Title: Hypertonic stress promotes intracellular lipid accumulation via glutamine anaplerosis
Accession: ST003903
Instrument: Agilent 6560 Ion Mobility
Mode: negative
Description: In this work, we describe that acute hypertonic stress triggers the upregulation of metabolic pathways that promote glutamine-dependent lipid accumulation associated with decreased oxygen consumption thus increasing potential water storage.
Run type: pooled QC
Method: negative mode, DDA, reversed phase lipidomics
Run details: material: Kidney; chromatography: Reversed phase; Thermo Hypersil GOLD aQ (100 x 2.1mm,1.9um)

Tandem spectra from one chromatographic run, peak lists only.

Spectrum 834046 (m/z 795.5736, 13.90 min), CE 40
Product m/z|I(rel) (%)
283.2650|100
331.2656|43
284.2699|41
332.2673|37
190.1675|21
140.0093|20
281.2495|14
512.0063|12
186.9862|12
727.5355|10
305.2444|9
511.2951|9
707.6996|9
282.2520|8
333.2748|7
478.2883|7

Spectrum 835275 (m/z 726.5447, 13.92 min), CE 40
Product m/z|I(rel) (%)
281.2492|100
462.2997|12
307.2638|10
282.2463|7
265.2582|5

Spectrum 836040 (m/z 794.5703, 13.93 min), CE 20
Product m/z|I(rel) (%)
794.5706|100
331.2656|89
283.2637|53
140.0098|17
333.2828|15
669.0792|11
457.0120|11
281.2474|10
480.3103|9
303.2347|8
287.2688|7
337.3043|5
564.4975|5
726.5319|5
196.0354|4
510.3061|4

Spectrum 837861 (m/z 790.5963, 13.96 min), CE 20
Product m/z|I(rel) (%)
730.5779|100
255.2329|20
731.5829|15
281.2476|6
790.5873|6
466.3353|5
240.2374|5
283.2589|5

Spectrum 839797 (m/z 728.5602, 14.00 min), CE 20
Product m/z|I(rel) (%)
281.2492|100
728.5600|88
282.2510|18
309.2696|12
446.2950|10
464.3155|8
307.2637|7

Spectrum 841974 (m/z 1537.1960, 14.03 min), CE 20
Product m/z|I(rel) (%)
791.5978|100
790.5948|79
1537.1959|45
731.5815|15
730.5746|14
792.5967|9
817.6115|8
1477.1636|6
816.6157|5
726.5312|5
764.5765|5
730.6691|5

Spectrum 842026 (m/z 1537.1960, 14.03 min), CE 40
Product m/z|I(rel) (%)
730.5745|100
731.5807|84
790.5936|40
791.6006|33
281.2390|12
255.2290|9
282.2500|6
757.5886|6
816.6086|5
890.6042|4
758.5900|4
467.3313|4

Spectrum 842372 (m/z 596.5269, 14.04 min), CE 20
Product m/z|I(rel) (%)
550.5160|100
551.5214|10
268.2612|10
538.9775|10
294.2764|7
518.4905|5

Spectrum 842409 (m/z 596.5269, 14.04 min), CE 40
Product m/z|I(rel) (%)
294.2777|100
237.2184|61
406.9670|49
502.5044|46
267.2699|44
310.2680|41
298.2712|16
502.9099|15
263.2432|11
521.2324|4

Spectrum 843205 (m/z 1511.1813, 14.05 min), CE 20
Product m/z|I(rel) (%)
790.5950|100
764.5802|97
1511.1821|71
765.5830|67
791.5987|56
704.5629|46
705.5609|32
792.6021|20
730.5768|14
794.5529|11
1451.1479|10
731.5857|10
791.8005|10
835.5696|9
730.0914|8
789.5503|7
448.3242|5
732.5781|4
792.2100|4
766.2107|4

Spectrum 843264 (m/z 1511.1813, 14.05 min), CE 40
Product m/z|I(rel) (%)
704.5599|100
705.5598|87
731.5793|74
790.5886|54
730.5758|52
791.6041|32
764.5757|28
765.5887|26
255.2318|20
732.5712|13
726.5471|11
1243.0903|9
256.2342|9
789.5629|9
703.5483|8
703.5147|7
1451.1744|5
732.2045|4

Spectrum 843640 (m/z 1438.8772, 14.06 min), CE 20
Product m/z|I(rel) (%)
1438.8788|100
240.8356|6
1412.1079|2
1435.7498|1
136.0343|1
186.0833|1
1148.8447|1
